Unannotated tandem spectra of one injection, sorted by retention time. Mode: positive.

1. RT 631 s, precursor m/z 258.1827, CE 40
226.0367 790
218.9804 753
157.0823 964
104.1071 999

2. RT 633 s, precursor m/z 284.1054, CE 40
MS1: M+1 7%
284.1058 999
257.9246 75
218.1028 464
193.9533 90
125.0001 99
101.0402 100
98.9848 85
86.0969 196

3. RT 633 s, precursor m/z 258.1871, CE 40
218.0911 999
115.4050 306
104.1072 519
72.1538 205
71.0606 194

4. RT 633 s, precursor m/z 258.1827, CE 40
226.2005 255
218.0949 999
210.9248 206
157.0725 241
104.1072 316
65.0226 197

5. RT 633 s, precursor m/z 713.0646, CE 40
709.3616 445
446.0482 630
444.0573 281
340.0459 654
338.0500 999
336.0521 290
287.0435 300
285.0460 756
179.0399 450
177.0432 591

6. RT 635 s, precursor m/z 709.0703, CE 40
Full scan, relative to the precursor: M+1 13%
444.0602 500
400.7978 469
341.7693 454
338.0476 469
336.0524 999
283.0503 543
279.2530 540
226.1970 504
177.0435 540
157.0820 498

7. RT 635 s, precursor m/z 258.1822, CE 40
244.8822 283
226.1980 313
218.1132 999
218.0876 453
108.8422 248
96.0883 282

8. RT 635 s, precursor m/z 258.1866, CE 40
218.0945 999
180.8965 179
157.0837 176
156.9866 203
115.0603 182
104.1068 269

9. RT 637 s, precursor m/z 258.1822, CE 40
218.1076 999
130.5492 171
104.1069 198
96.4966 170
73.5286 227
59.5994 186
54.9747 181

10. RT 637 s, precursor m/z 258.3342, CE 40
226.1876 160
215.1022 368
215.0758 999
186.9382 150
83.0759 98
69.0744 113
60.0619 89

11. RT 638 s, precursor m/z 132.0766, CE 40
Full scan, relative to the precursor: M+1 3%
132.0767 569
90.0554 999
78.6274 57
69.0887 61

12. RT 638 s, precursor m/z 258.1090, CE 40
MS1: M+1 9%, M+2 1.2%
258.1100 282
239.1755 28
220.8684 77
184.0732 45
125.0000 110
104.1074 999
98.9847 94
86.0969 151
71.0739 53
60.0815 111

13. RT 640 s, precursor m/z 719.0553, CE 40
709.1146 999
287.2501 790
158.5137 738
157.0757 708
115.4054 784
112.3450 690
73.6643 688
68.5789 677
62.2669 815
59.4706 704

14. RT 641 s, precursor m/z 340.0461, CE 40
279.2512 840
272.9053 999
185.2194 841
150.3837 740
124.3313 845
92.6245 768
70.3969 739
64.3861 755

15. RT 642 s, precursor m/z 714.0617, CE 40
709.3843 999
650.6504 603
353.4171 686
220.0126 504
186.9359 548
157.0710 603
84.0880 465

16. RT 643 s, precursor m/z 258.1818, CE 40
248.7362 483
222.1987 990
188.1200 505
186.9401 488
172.1071 486
104.1072 999
102.8625 485

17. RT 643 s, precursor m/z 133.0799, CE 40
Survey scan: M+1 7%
133.0810 999
91.0588 972
91.0525 468
90.0554 579
87.1002 149
73.9829 134

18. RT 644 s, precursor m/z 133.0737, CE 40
91.0588 999
91.0524 527
90.0553 560

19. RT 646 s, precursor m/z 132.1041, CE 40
90.0555 999
66.7243 77
63.9599 67
59.7617 74
57.4124 66
56.5488 79
51.2896 131

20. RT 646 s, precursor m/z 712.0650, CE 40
317.3442 208
272.3026 244
226.1904 309
217.1259 999
217.1002 616

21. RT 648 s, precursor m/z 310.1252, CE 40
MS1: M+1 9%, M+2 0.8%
293.1197 888
275.1086 448
235.9351 405
220.1959 848
220.1704 712
210.0605 415
191.0868 510
149.0771 977
148.0736 999
131.0459 475

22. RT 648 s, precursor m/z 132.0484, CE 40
114.0665 27
90.0554 999
87.0557 39

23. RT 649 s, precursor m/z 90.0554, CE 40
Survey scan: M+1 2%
90.0557 40
72.0815 999
70.0658 87
70.0388 32

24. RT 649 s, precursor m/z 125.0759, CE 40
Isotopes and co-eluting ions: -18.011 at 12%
125.0758 56
107.0658 233
89.0555 28
78.0677 999
60.0572 778

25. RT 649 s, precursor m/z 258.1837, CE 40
250.1790 295
249.7329 335
221.8976 999
214.7727 318
157.0790 352
120.8354 287
104.1073 547
104.0100 305

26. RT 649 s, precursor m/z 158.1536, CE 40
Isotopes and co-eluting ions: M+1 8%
158.1543 999
85.9740 119
58.0660 320

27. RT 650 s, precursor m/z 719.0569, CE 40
628.3535 795
353.4379 999
279.2606 857
266.1938 733
134.0861 815
133.8425 797
68.8925 699

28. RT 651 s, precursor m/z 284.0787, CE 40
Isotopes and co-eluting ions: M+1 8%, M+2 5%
239.6875 159
217.5625 999
179.1024 153
154.8196 157
75.3840 132
74.5831 131
69.7836 177
68.6117 159
62.8276 150

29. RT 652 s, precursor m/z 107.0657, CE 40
107.0658 74
100.4289 24
89.0553 49
77.5399 27
62.6367 29
60.0573 999

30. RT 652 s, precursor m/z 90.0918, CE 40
90.0918 415
72.0814 999
70.0656 91
57.0581 22

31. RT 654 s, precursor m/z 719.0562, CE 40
628.3463 955
502.0104 914
464.0753 773
348.9972 802
279.2438 999
222.7855 784

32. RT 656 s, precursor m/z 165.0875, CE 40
165.0879 354
118.0793 999
102.0714 72
100.0558 113
89.0684 190
88.0606 53
87.0528 27
73.0603 22
60.0572 42

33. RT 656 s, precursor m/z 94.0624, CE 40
78.3193 999
68.9529 940
52.8865 923

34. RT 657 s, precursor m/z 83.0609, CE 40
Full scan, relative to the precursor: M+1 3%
78.2684 999
57.1055 825
51.3802 667

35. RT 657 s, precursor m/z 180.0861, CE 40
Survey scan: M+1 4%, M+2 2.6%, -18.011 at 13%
133.8472 806
100.5307 760
85.0291 999
70.1793 674
64.7727 718

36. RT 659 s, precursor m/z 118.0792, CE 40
118.0792 999
100.0560 461
89.0684 653
88.0602 52
87.0529 56
72.0815 113
60.0573 235
55.9869 38

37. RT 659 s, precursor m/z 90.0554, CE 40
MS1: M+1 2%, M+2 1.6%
79.0470 910
78.0730 999
75.0047 871
73.0968 833
72.0098 873
69.9645 783
61.9173 777
54.0317 857
53.9006 780
52.9468 794

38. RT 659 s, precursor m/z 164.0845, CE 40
164.0841 478
118.0793 268
117.0827 584
117.0745 999
99.0527 170
89.0685 157
88.0708 138
88.0651 241
60.0574 84

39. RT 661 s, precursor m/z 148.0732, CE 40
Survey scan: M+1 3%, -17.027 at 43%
144.7155 109
131.0470 476
128.3331 100
109.0021 99
100.5294 115
85.0420 999

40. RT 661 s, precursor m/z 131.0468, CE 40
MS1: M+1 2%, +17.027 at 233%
131.0467 124
85.0420 999
57.0472 70

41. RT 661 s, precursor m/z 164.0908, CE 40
118.0790 247
117.0828 571
117.0745 999
99.0524 187
89.0684 127
88.0653 201
70.9858 88

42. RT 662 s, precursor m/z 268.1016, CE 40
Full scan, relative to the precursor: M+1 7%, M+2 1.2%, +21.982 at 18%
210.1113 936
161.9348 911
157.0818 837
104.0805 999

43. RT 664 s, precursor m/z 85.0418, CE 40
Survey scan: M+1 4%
85.0420 999
76.2656 32
59.7026 27
59.1909 28
57.0472 611
56.7532 32

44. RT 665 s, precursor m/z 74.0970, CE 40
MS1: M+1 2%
74.0970 999
62.6371 36
57.0341 35
56.8984 26
56.5494 32
56.0501 101

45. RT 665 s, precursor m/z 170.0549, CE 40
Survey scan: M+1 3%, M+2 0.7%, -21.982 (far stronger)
152.0446 999
128.3806 330
112.9843 268
107.4861 261
74.2922 298
56.5488 287
50.5302 238

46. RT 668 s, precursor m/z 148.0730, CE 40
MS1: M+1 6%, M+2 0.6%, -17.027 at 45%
132.0502 841
103.0720 66
86.0453 999
85.0420 406
80.0406 70
67.0932 70

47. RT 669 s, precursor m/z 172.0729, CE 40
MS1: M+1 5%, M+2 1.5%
131.0469 999
85.0420 837
57.0473 75

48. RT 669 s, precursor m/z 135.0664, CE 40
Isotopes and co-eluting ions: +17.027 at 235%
135.0667 238
110.9615 22
89.0426 41
88.0583 999
59.0602 106
56.0133 23

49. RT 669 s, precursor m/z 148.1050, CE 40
135.0368 78
131.0469 806
130.0493 112
85.0420 999
77.1044 75

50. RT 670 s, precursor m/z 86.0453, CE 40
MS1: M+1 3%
86.0453 999
58.0506 498
57.0472 120

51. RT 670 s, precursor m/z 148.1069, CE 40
131.0469 931
130.0500 161
85.0419 999

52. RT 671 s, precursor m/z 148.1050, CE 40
131.0468 754
130.0501 127
102.0684 94
85.0420 999

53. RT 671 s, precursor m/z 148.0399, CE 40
131.0467 546
130.0499 98
103.0523 22
102.0682 56
85.0419 999
57.0472 87

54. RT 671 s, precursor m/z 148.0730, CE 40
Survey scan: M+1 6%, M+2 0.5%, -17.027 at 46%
141.0309 58
133.8422 52
133.0514 919
132.0535 178
87.0465 422
86.0454 128
85.0420 999
80.0838 49
57.0471 107

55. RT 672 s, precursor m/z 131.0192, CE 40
85.0420 999
57.0472 74

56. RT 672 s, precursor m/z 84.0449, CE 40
84.0447 999
71.8072 381
69.8132 465
68.2285 569
62.6567 376
58.5345 353
56.0501 661
55.7983 408

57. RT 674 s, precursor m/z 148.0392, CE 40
131.0469 592
130.0501 101
103.0524 21
102.0685 61
85.0420 999
57.0472 70

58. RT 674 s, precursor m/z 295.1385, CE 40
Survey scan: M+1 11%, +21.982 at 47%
234.8308 222
219.3794 999
148.0729 269
147.3416 213
100.5306 224
83.3300 262
74.1719 192
67.5382 209

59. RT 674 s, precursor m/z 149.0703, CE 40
132.0502 657
131.0546 75
86.0452 999
85.0420 404
58.0507 56

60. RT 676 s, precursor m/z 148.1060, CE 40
133.8389 83
131.0469 516
130.0504 148
85.0419 999
57.0474 93
50.9613 59

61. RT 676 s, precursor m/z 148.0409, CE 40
131.0470 472
130.0499 80
102.0685 39
85.0420 999
84.0448 23
57.0473 99

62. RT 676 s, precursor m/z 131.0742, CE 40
85.0420 999
57.0472 83

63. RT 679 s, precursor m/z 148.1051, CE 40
131.0465 481
122.2110 111
103.2062 100
90.7919 93
90.1194 93
85.0419 999
61.2855 109
56.5301 99

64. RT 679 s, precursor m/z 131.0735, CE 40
85.0420 999
57.0473 81

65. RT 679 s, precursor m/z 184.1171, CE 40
172.1212 46
125.0000 593
98.9845 474
98.9775 67
86.0970 999
80.9062 45
71.0735 320
60.0816 254

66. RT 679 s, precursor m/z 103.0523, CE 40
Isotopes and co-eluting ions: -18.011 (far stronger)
86.0452 79
85.0420 999
58.0504 56
57.0472 611

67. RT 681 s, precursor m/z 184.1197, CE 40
155.8577 47
124.9998 631
102.0086 40
98.9847 341
86.0970 999
72.0667 46
71.0736 221
60.0815 252
56.0504 41

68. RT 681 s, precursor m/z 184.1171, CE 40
143.0297 41
124.9999 589
104.1071 42
98.9845 522
86.0970 999
71.0736 265
60.0815 259
56.0504 39

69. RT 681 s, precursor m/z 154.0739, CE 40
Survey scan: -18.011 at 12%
154.0741 89
136.0635 275
107.0658 301
89.0554 999
60.0573 138

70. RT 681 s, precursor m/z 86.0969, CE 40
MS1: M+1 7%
86.0971 840
77.9764 226
71.0735 999
65.9409 177

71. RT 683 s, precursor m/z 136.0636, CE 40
136.0636 177
120.4044 43
115.4059 47
92.4879 39
89.0554 999
81.3190 39
60.0575 72
54.8228 40
52.2999 41
51.2735 38

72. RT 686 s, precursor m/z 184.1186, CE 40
125.0000 494
98.9844 541
86.0970 999
71.0736 218
60.0814 185

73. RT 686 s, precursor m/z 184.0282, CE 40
124.9998 533
104.1072 41
98.9845 502
86.0969 999
71.0736 324
60.0815 252
58.0658 31
56.0501 50

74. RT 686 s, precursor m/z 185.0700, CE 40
126.0033 254
124.9999 388
98.9846 449
87.1002 999
72.0769 208
71.0735 65
61.0849 122
60.0814 117
57.0537 42
56.0503 35

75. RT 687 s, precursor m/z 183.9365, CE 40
124.9999 502
104.1071 37
98.9845 436
86.0969 999
71.0736 278
60.0814 257
58.0659 22
56.0502 39

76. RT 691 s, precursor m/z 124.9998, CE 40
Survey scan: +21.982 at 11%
124.9999 999
120.0327 110
98.9844 762

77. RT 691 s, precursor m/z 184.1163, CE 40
125.0001 510
98.9846 365
86.0970 999
71.0738 231
66.0930 42
60.0815 233

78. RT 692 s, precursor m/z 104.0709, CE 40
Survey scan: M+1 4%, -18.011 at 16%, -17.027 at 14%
87.0446 999
86.0611 175
69.0341 390
60.0816 429

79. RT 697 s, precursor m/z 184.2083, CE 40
157.0825 999
115.4053 790
104.0703 824
95.2468 845
89.3682 807
72.0887 798

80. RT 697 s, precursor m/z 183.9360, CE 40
124.9999 511
104.1073 40
98.9845 380
86.0969 999
71.0736 236
60.0815 252
56.0502 31

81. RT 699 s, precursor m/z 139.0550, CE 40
120.9681 220
92.0467 716
89.6030 218
88.3566 231
77.0280 999
55.3039 197

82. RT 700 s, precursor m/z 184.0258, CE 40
124.9999 526
104.1073 44
98.9846 540
86.0970 999
71.0736 311
60.0815 240
58.0661 27
56.0502 38

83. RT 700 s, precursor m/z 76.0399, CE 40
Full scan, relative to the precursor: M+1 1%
76.0399 999
69.1877 109

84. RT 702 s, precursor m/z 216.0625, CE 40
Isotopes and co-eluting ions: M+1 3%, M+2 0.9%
198.0532 294
105.0320 178
62.0607 999
57.0092 186

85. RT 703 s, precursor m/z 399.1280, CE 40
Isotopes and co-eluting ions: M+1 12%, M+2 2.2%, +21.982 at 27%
359.6832 586
309.0307 698
279.2570 742
228.0469 525
224.8819 602
184.0729 999
177.8609 550
128.0779 588
65.0714 500
50.9683 499

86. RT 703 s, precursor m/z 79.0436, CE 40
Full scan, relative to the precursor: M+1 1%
74.7533 998
67.5605 771
64.0057 828
63.3642 999

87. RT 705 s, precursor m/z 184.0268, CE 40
124.9999 537
104.1072 49
98.9846 379
86.0970 999
71.0736 247
60.0815 233
58.0659 28
56.0502 40

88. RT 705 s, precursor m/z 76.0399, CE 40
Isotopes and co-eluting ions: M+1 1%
62.6332 999
53.9128 898

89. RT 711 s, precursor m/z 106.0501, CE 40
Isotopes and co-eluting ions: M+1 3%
89.0430 48
89.0368 116
61.0480 221
61.0421 999
60.0451 163
50.9641 25

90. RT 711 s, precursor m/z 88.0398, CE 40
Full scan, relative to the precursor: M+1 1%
88.0398 999
70.0295 372
61.2471 72
56.8192 66
56.5474 83

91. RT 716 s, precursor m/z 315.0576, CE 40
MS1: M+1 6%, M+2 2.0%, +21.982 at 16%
220.1658 613
190.2253 205
97.0289 999
79.9991 204

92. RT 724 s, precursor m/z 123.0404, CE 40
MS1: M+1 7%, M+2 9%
118.0351 999
100.0247 708
82.9797 122

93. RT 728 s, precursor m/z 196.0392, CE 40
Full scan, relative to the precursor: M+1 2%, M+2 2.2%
157.0727 416
150.0338 999
133.8342 466
61.0023 513

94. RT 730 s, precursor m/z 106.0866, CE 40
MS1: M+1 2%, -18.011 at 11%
106.0872 999
103.5663 990
70.0658 865
66.8737 952

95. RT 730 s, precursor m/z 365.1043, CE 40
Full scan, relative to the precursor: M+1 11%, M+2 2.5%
365.1039 999
187.9807 107
133.8425 125
52.0788 114

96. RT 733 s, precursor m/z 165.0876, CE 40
165.0878 309
118.0793 999
102.0717 60
100.0560 96
89.0685 185
88.0604 48
60.0572 34

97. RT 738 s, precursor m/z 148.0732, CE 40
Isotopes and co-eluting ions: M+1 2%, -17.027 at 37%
141.0496 999
95.3929 950
85.0420 978
73.7103 974

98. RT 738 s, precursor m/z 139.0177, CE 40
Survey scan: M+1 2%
121.0396 999
92.1109 802
68.9460 530
56.9658 780

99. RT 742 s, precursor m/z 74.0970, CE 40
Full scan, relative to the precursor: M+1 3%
74.0970 999
55.6232 16

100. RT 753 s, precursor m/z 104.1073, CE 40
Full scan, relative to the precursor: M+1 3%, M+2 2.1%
104.1073 999
60.0815 384
58.0658 67
51.2925 22

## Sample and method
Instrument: Thermo Q Exactive Orbitrap
Run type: medium control
Material: DMEM with 10% fetal bovine serum
Sample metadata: chromatography: HILIC; SeQuant ZIC-pHILIC 5um polymer, 150x2.1mm; group: DON
Title: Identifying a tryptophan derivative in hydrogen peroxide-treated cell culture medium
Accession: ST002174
